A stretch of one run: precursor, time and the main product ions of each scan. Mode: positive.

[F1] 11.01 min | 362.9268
strong (>30%): 158.963 361.230 361.267
medium (5-30%): 90.974 120.039 121.097 123.039 127.038 169.105 179.067 182.150 185.090 191.073 195.102 207.056 207.101 219.136 221.111 226.950 231.127 247.134 249.178 263.198 265.139 271.159 273.148 293.125 303.194 305.174 317.114 331.183 346.163 347.082 358.717 361.119 361.163

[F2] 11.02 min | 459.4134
strong (>30%): 95.087 102.962 123.118 126.057 137.097 151.115 153.848 156.982 158.961 169.138 173.017 181.080 205.113 235.128 249.187 261.181 263.127 288.033 293.202 299.198 321.166 325.970 345.197 371.240 391.217 393.236 402.206 403.212 404.276 415.202 416.367 440.259 457.232 457.280 457.322 459.417

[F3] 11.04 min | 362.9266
strong (>30%): 158.962 226.952 361.242 361.269
medium (5-30%): 90.975 123.090 167.061 175.034 177.091 177.128 187.154 207.141 216.042 223.109 226.150 233.114 235.176 237.080 249.143 263.204 267.140 273.136 275.120 293.135 295.198 301.162 303.155 303.192 305.176 305.216 309.178 341.080 360.237 360.266 361.126 361.162

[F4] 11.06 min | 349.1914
strong (>30%): 99.039 111.076 123.043 132.987 153.052 161.088 165.053 185.865 190.131 209.080 221.117 237.004 248.128 275.083 291.157 291.179 293.132 293.162 294.145 295.762 304.197 305.204 319.196 331.165 346.318 347.202 347.251
medium (5-30%): 194.114 231.094 233.110 244.278 245.920

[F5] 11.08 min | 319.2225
strong (>30%): 95.087 133.098 191.062 205.085 221.114 250.177 255.093 259.091 259.136 261.104 261.142 262.173 263.166 273.135 274.126 289.223 303.149 317.166
medium (5-30%): 317.215

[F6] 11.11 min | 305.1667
strong (>30%): 119.080 120.079 123.079 127.973 137.098 176.131 193.082 202.008 211.092 237.103 246.124 260.202 286.163 289.238 290.153 305.163
medium (5-30%): 121.843 259.134 262.138

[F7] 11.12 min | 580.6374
strong (>30%): 197.079 226.951 254.281 256.266 268.316 282.315 292.170 329.266 337.172 339.146 383.131 429.256 438.780 492.550 515.473 577.362 578.397
medium (5-30%): 127.110 155.068 207.060 242.920 244.923 249.181 250.153 324.281 324.346 351.185 369.221 436.319 464.515 517.283 520.240 529.313 578.364 578.432 578.703

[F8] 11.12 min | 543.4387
strong (>30%): 137.058 191.068 191.110 193.090 222.900 249.234 251.123 255.119 259.022 277.183 287.126 293.132 293.185 301.079 313.157 331.279 333.187 335.212 349.182 363.180 371.254 415.343 459.322 475.375 483.351 499.301 511.763 540.323 540.365 540.853 541.236 541.284 541.322 541.358 541.428 541.485

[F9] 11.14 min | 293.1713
strong (>30%): 121.089 123.041 160.133 231.134 237.106 249.099 265.170 274.154 277.138
medium (5-30%): 163.076 188.909 235.134 251.114 278.143 281.315 290.159

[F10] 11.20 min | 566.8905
strong (>30%): 226.949
medium (5-30%): 90.982 109.099 158.962 235.130 256.261 268.299 269.082 282.318 283.312 284.292 520.586 563.378 564.376 565.322
weak (<5%): 108.904 115.076 137.088 152.887 173.103 193.092 207.168 223.131 233.071 251.122 268.977 271.172 279.218 295.160 319.207 323.163 373.161 399.294 502.372 533.840 565.238

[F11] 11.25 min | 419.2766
strong (>30%): 111.013 142.063 155.070 161.063 181.075 199.188 200.107 212.864 231.133 247.124 249.182 263.169 265.100 277.107 277.173 285.135 293.142 295.197 296.125 303.128 319.232 333.160 333.207 343.188 349.202 359.177 359.256 361.274 373.300 395.690 402.312 403.316 404.244 417.241 417.290 417.333

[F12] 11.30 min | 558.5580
strong (>30%): 158.963 333.201 558.558
medium (5-30%): 81.056 123.045 123.119 164.085 193.076 216.919 218.915 219.127 247.125 252.136 255.293 261.226 261.902 263.089 285.149 305.201 319.225 337.275 345.187 376.174 390.313 447.198 471.422 473.379 499.452 514.462

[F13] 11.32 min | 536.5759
strong (>30%): 536.576
medium (5-30%): 226.949 282.309
weak (<5%): 87.062 117.101 163.111 197.123 201.157 215.127 222.157 247.239 251.132 253.192 254.290 256.293 257.109 264.207 265.123 279.188 284.296 291.160 337.187 447.223 458.758 473.388 487.896 492.551 495.257 500.340 513.388 533.331 533.402 534.278 534.374 534.425 534.549

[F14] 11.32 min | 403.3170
strong (>30%): 105.067 124.043 147.043 184.117 186.145 191.101 205.119 209.115 218.141 239.145 265.104 274.137 277.175 279.118 286.118 290.176 291.200 303.261 313.197 317.212 317.245 331.210 340.370 343.182 345.141 345.241 347.243 363.240 383.205 384.289 385.160 385.185 388.232 401.203 401.310 403.317

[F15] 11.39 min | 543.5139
strong (>30%): 541.424 541.493 543.510
medium (5-30%): 106.962 123.083 125.027 189.087 221.114 223.093 265.143 277.174 279.162 291.216 297.064 319.229 341.197 345.236 363.304 373.265 391.230 411.157 433.288 485.386 486.270 487.249 487.395 501.347 507.300 511.352 519.140 527.421 540.358 541.306 541.343 541.388 541.609

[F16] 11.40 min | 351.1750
strong (>30%): 196.068 349.186 349.231
medium (5-30%): 121.062 121.106 123.041 123.109 137.128 138.097 154.988 155.063 155.120 164.078 169.043 179.072 193.081 195.061 205.125 206.155 215.124 217.037 223.087 225.095 247.089 251.087 255.182 269.141 277.100 277.130 287.149 293.134 295.187 321.166 323.897 331.176 335.143

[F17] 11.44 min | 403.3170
strong (>30%): 90.977 104.989 124.121 140.078 149.063 166.088 168.795 199.006 205.083 217.158 249.184 253.183 260.089 261.110 262.141 269.030 271.153 273.110 301.137 303.151 304.194 313.199 316.292 317.248 334.172 343.158 344.197 345.203 345.269 357.129 359.329 361.183 385.192 401.206 401.257 401.296

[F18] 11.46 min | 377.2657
strong (>30%): 375.201 375.238
medium (5-30%): 91.057 97.067 107.009 111.005 122.034 122.091 123.080 124.118 136.081 137.092 158.966 163.145 185.112 193.092 197.081 205.110 208.068 211.097 227.024 233.122 235.093 236.107 237.102 257.150 273.148 287.121 289.140 299.887 310.256 319.207 320.153 324.161 361.182 375.340

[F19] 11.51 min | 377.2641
strong (>30%): 112.079 139.107 153.055 157.087 167.033 190.862 191.057 193.079 197.974 199.000 209.029 221.061 221.113 251.110 307.176 310.296 317.170 317.206 319.187 320.186 329.195 333.190 359.151 359.181 359.268 375.172 375.239 375.317 377.268
medium (5-30%): 207.137 249.109 263.176 275.199 316.206 331.188 362.311

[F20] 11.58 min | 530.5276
strong (>30%): 158.966 374.343 474.345 475.226 527.392 527.441 528.037 528.551 530.530
medium (5-30%): 148.070 165.829 171.974 178.099 215.074 251.154 258.144 261.072 263.150 266.113 284.125 293.143 329.209 333.273 337.231 363.282 366.113 367.856 373.112 375.360 376.336 456.240 461.341 462.324 466.304 473.397 487.338

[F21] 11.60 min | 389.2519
strong (>30%): 389.250
medium (5-30%): 215.033 225.113 257.157 276.134 287.152 387.209 387.234 387.334
weak (<5%): 90.981 109.097 178.984 184.977 209.077 231.076 232.139 233.080 237.142 247.029 249.114 251.130 260.050 301.174 323.170 327.168 327.215 330.181 331.197 331.256 333.208 341.197 345.189 345.223 363.057 373.219 374.231

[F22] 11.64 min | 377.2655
strong (>30%): 133.056 177.125 375.235
medium (5-30%): 101.060 121.059 151.145 175.030 187.034 193.080 205.073 235.126 243.053 245.075 247.091 249.118 263.124 267.113 273.188 276.199 289.216 300.162 301.156 303.222 310.140 317.087 317.172 317.367 317.711 319.183 319.210 323.148 332.263 333.193 334.170 357.248 375.317

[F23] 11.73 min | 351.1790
strong (>30%): 179.141 191.067 203.094 220.129 275.128 291.124 293.128 297.146 349.180
medium (5-30%): 119.084 123.034 123.118 125.019 137.092 152.149 175.104 177.087 185.111 195.102 203.023 210.129 213.006 219.138 221.102 235.095 237.148 259.135 268.099 270.071 271.027 291.149 293.097 293.183 331.172 349.257 351.184

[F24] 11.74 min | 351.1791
strong (>30%): 99.043 109.103 122.100 123.080 131.005 137.094 139.073 143.080 151.073 164.085 175.138 179.137 180.104 182.080 191.059 195.096 205.127 214.260 216.058 249.132 256.209 263.162 266.193 283.192 289.145 291.156 291.226 293.134 293.213 294.134 305.200 309.121 334.217 349.190 349.268
medium (5-30%): 279.154

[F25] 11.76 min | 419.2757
strong (>30%): 148.972 153.057 263.144 359.242 362.219 363.188 417.214 417.251 417.294 417.365
medium (5-30%): 158.958 163.067 171.061 215.053 235.132 260.098 277.063 289.162 291.108 292.148 294.141 307.144 319.197 329.190 331.180 333.178 345.234 349.202 351.208 358.317 360.226 371.231 372.235 382.278 399.182 402.213

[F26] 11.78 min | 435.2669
strong (>30%): 110.105 153.057 249.179 432.264 433.277 433.313 433.357
medium (5-30%): 89.060 105.070 123.041 123.085 124.083 137.090 165.045 165.088 177.135 178.093 192.065 204.105 219.065 219.091 237.140 261.161 263.079 265.175 277.103 279.163 305.194 314.212 331.168 345.230 347.305 349.202 373.220 374.242 377.237

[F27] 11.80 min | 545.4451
strong (>30%): 95.085 158.966 162.138 181.051 204.032 221.135 252.157 275.132 278.171 289.166 292.162 298.123 305.086 322.287 355.306 377.298 391.233 433.370 443.346 452.863 457.322 457.435 459.418 460.425 479.283 479.312 483.371 484.454 485.354 501.371 508.542 543.285 543.412 543.431 543.509 545.446

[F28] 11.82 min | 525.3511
strong (>30%): 317.989 436.488 457.228 480.743 522.601 523.309
medium (5-30%): 137.054 158.966 175.133 180.115 183.138 207.098 233.123 237.115 252.129 252.876 266.285 294.272 309.031 338.200 386.970 391.293 391.324 409.069 430.252 469.209 471.445 491.276 523.592

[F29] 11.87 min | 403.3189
strong (>30%): 97.063 162.027 179.104 193.081 206.976 209.112 217.070 237.109 239.924 247.086 263.092 283.267 287.108 293.163 299.206 301.133 313.047 317.209 317.239 327.143 331.260 343.101 345.181 345.232 355.217 359.276 401.301 403.318
medium (5-30%): 119.084 124.043 125.129 141.093 151.147 155.006 342.139 343.214

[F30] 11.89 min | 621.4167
strong (>30%): 158.962 254.282 277.140 619.405 621.417
medium (5-30%): 88.938 111.140 226.952 233.120 235.145 236.242 244.948 279.155 287.149 309.183 319.190 323.163 351.214 361.266 392.290 395.165 417.225 421.222 421.361 464.531 491.322 492.542 499.335 511.570 534.577 558.454 559.446 567.317 585.856 605.728 618.852

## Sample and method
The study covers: Acropora, Porites
Instrument: maXis
Setting: Millennium island
Extract: 70% methanol
Method: maXis qTOF positive mode
Material: coral or algae tissue disc
Transect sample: D
Dataset: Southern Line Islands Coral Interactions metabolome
